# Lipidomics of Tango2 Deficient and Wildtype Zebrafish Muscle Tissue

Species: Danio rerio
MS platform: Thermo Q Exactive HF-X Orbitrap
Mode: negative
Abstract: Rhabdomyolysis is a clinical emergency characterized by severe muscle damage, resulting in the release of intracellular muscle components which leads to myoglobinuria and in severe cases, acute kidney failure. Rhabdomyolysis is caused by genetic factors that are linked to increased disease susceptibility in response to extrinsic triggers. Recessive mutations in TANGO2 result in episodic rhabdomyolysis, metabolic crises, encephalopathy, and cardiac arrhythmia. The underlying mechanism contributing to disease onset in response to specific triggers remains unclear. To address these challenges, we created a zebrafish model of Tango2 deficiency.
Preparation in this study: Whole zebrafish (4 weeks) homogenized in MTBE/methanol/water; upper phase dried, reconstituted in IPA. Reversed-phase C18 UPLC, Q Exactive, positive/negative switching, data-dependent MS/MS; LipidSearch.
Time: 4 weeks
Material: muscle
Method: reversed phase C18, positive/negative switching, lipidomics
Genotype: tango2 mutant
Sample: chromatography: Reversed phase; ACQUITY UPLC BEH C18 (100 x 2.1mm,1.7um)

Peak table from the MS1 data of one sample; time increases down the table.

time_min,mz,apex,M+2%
6.56,960.601,9.4e5,39
6.56,564.398,8.3e5,-
6.56,427.323,3.6e5,-
6.59,916.612,5.7e5,-
6.59,467.411,5.0e5,-
6.59,824.548,4.7e5,-
6.59,218.869,3.5e5,-
6.63,703.251,5.4e5,-
6.63,737.584,3.1e5,-
6.63,781.533,3.1e5,-
6.63,283.000,2.8e5,-
6.66,699.256,1.5e6,74
6.66,538.413,1.1e6,-
6.66,366.221,8.4e5,-
6.66,479.321,8.3e5,-
6.66,792.485,7.2e5,-
6.66,976.598,4.0e5,-
6.66,612.040,2.7e5,-
6.68,863.511,1.1e6,-
6.68,369.175,9.0e5,-
6.68,851.536,5.2e5,-
6.68,841.508,5.1e5,53
6.68,855.094,3.6e5,-
6.70,851.476,1.0e6,-
6.70,433.091,4.8e5,-
6.72,868.523,2.7e5,-
6.75,561.381,4.9e5,-
6.75,420.991,2.9e5,-
6.77,862.635,9.1e5,-
6.77,456.107,7.5e5,-
6.77,884.568,5.6e5,-
6.77,521.022,4.2e5,-
6.77,813.074,3.3e5,-
6.77,319.817,2.9e5,-
6.77,321.814,2.8e5,-
6.80,818.501,3.1e6,17
6.80,758.477,1.3e6,-
6.80,960.622,7.0e5,-
6.80,900.600,5.0e5,-
6.80,225.798,3.0e5,-
6.80,1075.079,2.6e5,-
6.82,864.533,5.6e5,-
6.82,207.139,3.8e5,-
6.82,936.601,3.2e5,-
6.84,872.546,3.6e5,-
6.87,809.565,1.5e6,18
6.87,855.600,3.9e5,-
6.87,455.411,3.2e5,-
6.89,901.491,5.5e5,-
6.89,261.893,4.5e5,-
6.89,806.499,3.5e5,-
6.89,492.347,3.2e5,-
6.89,527.397,3.0e5,-
6.91,862.584,9.4e5,-
6.91,301.689,5.0e5,-
6.91,788.512,4.4e5,-
6.91,839.491,3.9e5,-
6.91,459.327,3.3e5,-
6.91,223.839,2.9e5,-
6.94,866.559,4.7e5,-
6.94,809.100,2.6e5,-
6.96,680.029,3.1e5,-
6.98,591.392,1.5e6,-
6.98,458.103,6.1e5,-
6.98,912.601,4.5e5,-
6.98,465.208,4.3e5,-
6.98,862.526,4.1e5,-
6.98,747.498,3.4e5,-
6.98,786.532,3.2e5,-
6.98,719.468,2.8e5,-
6.98,735.483,2.6e5,-
7.01,456.107,6.7e5,-
7.01,878.079,2.9e5,-
7.01,264.991,2.6e5,-
7.03,815.491,9.3e5,-
7.03,757.507,4.4e5,-
7.03,842.557,4.1e5,-
7.06,842.596,1.3e6,-
7.06,794.501,1.0e6,-
7.06,753.538,9.2e5,-
7.06,922.608,7.1e5,-
7.06,734.479,5.2e5,-
7.06,816.543,4.3e5,-
7.06,207.837,3.7e5,-
7.06,813.073,3.4e5,-
7.06,913.603,3.3e5,-
7.06,320.997,3.1e5,-
7.08,888.599,7.3e5,-
7.08,854.595,6.0e5,-
7.08,828.580,4.8e5,-
7.08,558.338,4.6e5,-
7.08,932.627,3.7e5,-
7.10,877.490,4.3e6,19
7.10,779.552,9.2e5,-
7.13,868.610,2.8e6,18
7.13,948.620,1.3e6,27
7.13,914.615,1.1e6,-
7.13,795.507,4.7e5,-
7.13,864.517,4.3e5,-
7.13,812.549,3.8e5,-
